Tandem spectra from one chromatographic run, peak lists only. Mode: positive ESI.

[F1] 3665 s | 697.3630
strong (>30%): 323.2855 680.2296
medium (5-30%): 339.9670 305.3163 678.9387

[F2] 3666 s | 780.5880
strong (>30%): 392.2730 389.3449
medium (5-30%): 762.6454 639.6216

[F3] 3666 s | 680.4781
strong (>30%): 662.6755 663.5983 311.2200 624.3760
medium (5-30%): 645.8074 619.6645 354.3839 622.6448 623.5254 635.7348 634.7834 661.7670 604.6609 617.6331 620.6182 507.6161 325.3400 398.3283 627.6009 537.4735 595.7316 427.4875
weak (<5%): 508.5045 650.8165 426.6859 664.5379 596.7372 295.3576

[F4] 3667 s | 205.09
strong (>30%): 205.0868 170.8476 121.1004 113.9528 187.1091 187.1141

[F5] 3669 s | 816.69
strong (>30%): 184.0729
medium (5-30%): 185.0764 186.0771
weak (<5%): 124.9995

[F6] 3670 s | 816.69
strong (>30%): 184.0433 185.0494 798.7165
medium (5-30%): 186.0482 631.6089

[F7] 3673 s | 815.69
strong (>30%): 184.0781 797.7531
medium (5-30%): 185.0788 186.0745

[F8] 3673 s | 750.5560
strong (>30%): 184.0729
medium (5-30%): 185.0764 186.0770
weak (<5%): 124.9993 626.5800

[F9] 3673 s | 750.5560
strong (>30%): 184.0434
medium (5-30%): 626.6326 185.0594 732.6382 186.1608
weak (<5%): 663.5392 453.3552

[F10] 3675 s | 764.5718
strong (>30%): 184.0729 102.1273
medium (5-30%): 185.0765 186.0770 365.3389
weak (<5%): 579.5330 124.9996

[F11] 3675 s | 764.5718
strong (>30%): 579.5564 184.0695
medium (5-30%): 746.7745 690.6810 747.7198 185.0987 729.6689 493.3878 706.6160 368.4111 365.4299 577.4808 568.5733 481.3496 578.7085 745.7604
weak (<5%): 663.5938 640.8040 450.1948 703.9807 423.3505 665.4896 617.6804

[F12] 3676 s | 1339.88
strong (>30%): 1321.9980 956.9067 1119.0518 774.8295
medium (5-30%): 1136.9233 974.9502 997.9281 632.7590 1136.0684 1258.6234 715.7942 1178.1403 1073.1346 788.8137 794.8740 853.9483 614.7114 653.8532 1251.9028 690.4309 996.7725 1015.1426 663.6478 731.3821 971.6810 1159.7969 1201.0662 1280.3765

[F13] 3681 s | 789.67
strong (>30%): 184.0730
medium (5-30%): 185.0825 771.7966 186.0871
weak (<5%): 770.7953

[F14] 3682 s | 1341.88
strong (>30%): 774.7469 1324.2059 874.7711 748.8333
medium (5-30%): 775.7822 1323.4436 776.9254 976.6068 1307.3419 973.5856 1120.9858 704.5415 1115.2250 1102.9720 958.9985 1296.8402 634.5477 1251.8904 984.5286 1234.1625 790.5526 651.8860 1118.9481 468.7548 463.4807 1215.0603 732.4994 838.8118

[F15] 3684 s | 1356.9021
strong (>30%): 1339.3063 772.8010 748.7227 1186.3584 773.7827 760.9875 655.5288 761.7155 1310.9205 937.9486 813.7505 1269.9045 789.6973 1105.7925
medium (5-30%): 790.6382 816.7347 1245.8442 706.2095 1248.4602 596.2671 791.7367 1071.7939 567.8622 976.7982 600.3316 661.5994 992.8447 890.4557

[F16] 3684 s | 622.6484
strong (>30%): 622.6487
medium (5-30%): 604.6404 296.3301 123.1166 300.3252 109.1010 95.0851 368.3869 366.3704 294.3142 310.3094 356.3872
weak (<5%): 296.2928 352.3890 587.5761 137.1320 603.6248 576.6014 566.4774 97.1008 267.2671 605.6450 586.6329 123.0798 354.3683 121.1014 340.3931 282.2475

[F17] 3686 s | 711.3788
strong (>30%): 337.3021 694.1519
medium (5-30%): 319.2863 340.0097 655.5099 692.8431 587.5532
weak (<5%): 565.5804 370.4261

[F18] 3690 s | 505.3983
strong (>30%): 487.5565
medium (5-30%): 151.1793 123.1362 165.1460 486.5675 137.1639 469.5557 488.5452 179.1955 125.1531
weak (<5%): 281.2920 109.1251 435.5018 127.1013 277.3297 351.3074 139.1426 333.3436 235.1840 153.0893

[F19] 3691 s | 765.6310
strong (>30%): 116.1066 368.3516
medium (5-30%): 765.6335 123.1166 369.3547 117.1099 142.1223 198.1849
weak (<5%): 394.3671 691.5685 184.0731 450.4293 690.5652

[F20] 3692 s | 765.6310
strong (>30%): 368.3371 481.3906 690.6595 691.6231 369.3624 482.3687
medium (5-30%): 568.4825 569.4754 316.2072 198.1829 394.3527 450.4281 311.3312 451.5421
weak (<5%): 395.4704 748.7211 184.0943 406.2811 199.2490 734.7746 317.2094

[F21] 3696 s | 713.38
strong (>30%): 695.6871 696.3702 337.3229 440.3463 694.7856 439.3401 467.3896 468.4167 676.7630 339.3230 524.5955 338.3818
medium (5-30%): 523.4628 677.7593 319.3286 342.1195 340.0061 657.6102 454.4492 656.5628 475.3120 538.5179 266.2872 341.0629 371.4191 653.6257 596.6957 667.8826

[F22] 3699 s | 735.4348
strong (>30%): 379.4050 718.5095 361.3558
medium (5-30%): 321.9733 184.0450 717.8422
weak (<5%): 717.0883 594.5896

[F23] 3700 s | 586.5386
strong (>30%): 568.4603 313.2670 551.5626 469.5485 523.5826 569.4939
medium (5-30%): 468.5555 371.3816 530.5809 550.7574 505.5794
weak (<5%): 370.4436 264.1924 502.4695 552.6495 320.1960 155.0858 516.5982 362.4364 446.4921 404.2417

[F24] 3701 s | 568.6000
strong (>30%): 300.3746
medium (5-30%): 268.3183 550.6459 549.6343 301.3310
weak (<5%): 269.3134

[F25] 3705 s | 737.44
strong (>30%): 379.4180 720.4728 380.4341 719.7396
medium (5-30%): 324.0460 322.1130 363.3700 323.0345 604.5670 718.8817 438.4578 591.6675 636.7402
weak (<5%): 702.6579 613.7379 495.6615 377.7532 705.8657 677.7692 432.9971

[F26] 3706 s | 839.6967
strong (>30%): 184.0221 469.5429 468.5732 821.7183
medium (5-30%): 780.6000 470.5137 654.5981 779.6433
weak (<5%): 656.6292

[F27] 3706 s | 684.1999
strong (>30%): 341.0175 359.0281 355.0699 221.0843 149.0448
medium (5-30%): 225.0429 429.0881 285.0094 281.0509 400.9844 239.0948 299.0615 266.9989 207.0323 147.0656 475.0027 223.0636
weak (<5%): 418.9949 324.9861 167.0553 415.0365

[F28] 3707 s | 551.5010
strong (>30%): 495.3122 239.2512
medium (5-30%): 533.5787 534.5746 123.1087 137.1093 221.2532 151.1342 532.5910 125.1388 211.1704
weak (<5%): 165.1408 267.3316

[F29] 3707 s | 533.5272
strong (>30%): 109.1009 533.5201 123.1166 113.0594 137.1323 151.1479 95.0851 155.1066 111.1165 97.1008 137.0960
medium (5-30%): 123.0802 169.1224 165.1636 515.5181 127.0751 179.1795 179.1427 151.1116 141.0909 165.1271 121.1008 125.1323 193.1943 193.1584 197.1537 183.1375 109.0645

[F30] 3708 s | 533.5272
strong (>30%): 515.4894
medium (5-30%): 533.5334 365.3261 309.2596 323.3032 351.3411 281.2116 393.3833 267.2025 295.2303 379.3885 407.4424 477.3922 337.2935 449.4010 463.5276 497.5138 225.2455 435.4161 239.2078 253.2401 421.4487 151.1173 211.1772 197.1142 165.1386 249.2247 169.1196

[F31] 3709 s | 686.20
strong (>30%): 343.0150 341.0170 361.0254 359.0278 221.0839 357.0669 355.0693 431.0863 342.0174 149.0446 225.0427 360.0281 356.0701
medium (5-30%): 429.0877 285.0092 402.9820 223.0791 281.0507 239.0947 222.0845 430.0889 299.0610 207.0323 147.0654 227.0389 287.0064 266.9985 477.0006

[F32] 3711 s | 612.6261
strong (>30%): 612.6236
medium (5-30%): 412.4141 594.6179 454.4604 440.4450 482.4917 384.3827 566.5861 496.5077 352.3930 552.5701 426.4298 324.3619 538.5538 510.5234 524.5383 468.4764 296.3304 408.4559 578.6222 436.4861
weak (<5%): 299.3176 366.4081 380.4240 398.3978 450.5013 268.2993 464.5187

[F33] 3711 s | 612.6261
strong (>30%): 594.7256
medium (5-30%): 595.6011 577.6247 412.4751 313.3339 339.3712 454.5431 440.5147 566.6689 552.6766 324.4045 482.5793 384.4248 496.6014 593.7548 538.6513 578.7303 510.6025 296.3571 524.7226 426.4718 468.5479
weak (<5%): 576.7271 299.3479 450.6716 340.4034 327.3826 355.4192

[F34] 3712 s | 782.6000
strong (>30%): 390.2610 641.6284 393.3299
medium (5-30%): 764.6412 421.3563 420.3910 422.3390 364.2822 392.3074 444.3353 418.2997 723.6210
weak (<5%): 419.3630 362.2839 391.1855 446.3221 472.3719 363.3273 470.3648

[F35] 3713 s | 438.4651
strong (>30%): 383.1707
medium (5-30%): 420.4861 356.3884 421.4283
weak (<5%): 327.2425

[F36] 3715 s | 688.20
strong (>30%): 343.0143 361.0248 357.0667 149.0444 221.0838 345.0126 363.0225 344.0140 362.0253 223.0796 341.0162 359.0618
medium (5-30%): 360.0269 283.2624 342.0172 356.0696 311.2939 225.0426 358.0683 433.0842 287.0058 431.0846 222.0845 227.0382 355.0690 283.0477 255.2309 239.0952

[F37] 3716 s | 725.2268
strong (>30%): 707.7085 669.5740 706.7608 708.6369 578.6616 668.6072 577.7238 364.3970
medium (5-30%): 451.2968 365.3688 351.4006 452.4152 340.0630 425.3853 426.4445 667.6920 349.3975 689.7035 453.4280 666.7555 613.5885 637.7208 690.6344 361.2827 603.6392 323.2353 627.6102 693.6465

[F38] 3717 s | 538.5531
strong (>30%): 503.5945 520.7072 521.5737
medium (5-30%): 267.2768 239.2061 485.5274 254.2538 502.9697 300.3340 167.1712 123.0827 272.2492
weak (<5%): 464.5652 504.9582

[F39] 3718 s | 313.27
strong (>30%): 257.2503 239.2527 95.1152
medium (5-30%): 109.1055 81.1160 83.1017 123.1137 137.1703 97.1354 221.1905 151.1631 295.1785
weak (<5%): 139.1751 68.9803

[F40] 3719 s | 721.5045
strong (>30%): 184.0729 365.3404 366.3439
medium (5-30%): 185.0763

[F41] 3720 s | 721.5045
strong (>30%): 365.3407 366.3253 184.0114
medium (5-30%): 704.5932 703.7570 591.5179 592.4823 336.0345 580.6241 663.6370 702.6913
weak (<5%): 686.6800 676.6923 185.0274

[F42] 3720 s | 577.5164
strong (>30%): 577.5168 95.0850 109.1008
medium (5-30%): 123.1165 97.1007 265.2519 121.1008 135.1166 239.2364 111.1165 137.1322 151.1477 247.2416 149.1322 165.1634 125.1322 521.3173
weak (<5%): 163.1477 521.4471 107.0852 93.0694 221.2257 177.1635 139.1116 191.1794 113.0957 179.1789 127.1113

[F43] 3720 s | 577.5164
strong (>30%): 559.6561 265.2827 521.4542 239.2341
medium (5-30%): 313.3376 321.3292 247.2663 558.6500 151.1585 541.6361 123.1203 503.5817 165.1932 560.6466 137.1151 135.1188 517.5426 221.2814 125.1164 149.1465 518.7142 179.1704
weak (<5%): 519.6586 153.1335 191.2190

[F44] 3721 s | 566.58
strong (>30%): 267.3091 548.6631
medium (5-30%): 300.3470 549.6172
weak (<5%): 282.3128

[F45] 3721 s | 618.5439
strong (>30%): 109.1010 313.2755 97.1007 123.1162 338.3768 264.2693 95.0846 137.1324 600.6251 339.2972 314.2738 125.0965 111.1161 121.1004 252.2702 296.2923 463.1091 497.5675
medium (5-30%): 126.0267

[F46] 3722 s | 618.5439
strong (>30%): 600.6500
medium (5-30%): 601.5640 340.4007 361.2619 599.7166 560.5868 582.6320 563.4647
weak (<5%): 335.3151 558.5941 264.3084 240.2051 562.6605 352.3919 362.3414 306.3515 590.7347

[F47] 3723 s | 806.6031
strong (>30%): 446.3372 420.3382
medium (5-30%): 392.2827 788.6656 387.3083 361.2678 415.3501 665.6299
weak (<5%): 762.6382 418.3586

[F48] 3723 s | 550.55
strong (>30%): 239.1945 533.5457
medium (5-30%): 123.0959 137.0727 532.7623 211.1489 267.2568 151.0916 165.1333 495.2476 125.0935 494.3987
weak (<5%): 139.1774

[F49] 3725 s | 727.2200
strong (>30%): 709.6917 475.3304 708.8082 669.5925
medium (5-30%): 670.4976 671.4769 419.2927 453.3021 586.4612 691.7674 388.2392 668.7205 364.4125 363.2358 667.6097 439.4173 482.4802 710.8044 614.6047 454.4529 415.3821 340.2875 459.6651 282.0747 681.4488 481.5101 281.3176 280.3244

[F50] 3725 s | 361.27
strong (>30%): 269.2318 203.2085
medium (5-30%): 287.2412 171.1475 199.1203 131.1506 119.0739 129.0261 117.0369 187.1860 271.2557 185.1988 133.0839 157.1735 241.2514 189.1363 175.2172 147.1138 145.0482 159.0735 213.1736 173.1750 161.1996 135.1714 95.0803 105.0825
weak (<5%): 343.3403 107.0676

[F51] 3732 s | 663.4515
strong (>30%): 495.2644 551.3275 607.3898
medium (5-30%): 439.2020 663.4527

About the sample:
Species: Homo sapiens
Acquired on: LTQ Orbitrap Velos
Material: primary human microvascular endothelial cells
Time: 48 h
Extract: MPLEx chloroform phase (lipids)
Treatment: icMERS-CoV infection
Method: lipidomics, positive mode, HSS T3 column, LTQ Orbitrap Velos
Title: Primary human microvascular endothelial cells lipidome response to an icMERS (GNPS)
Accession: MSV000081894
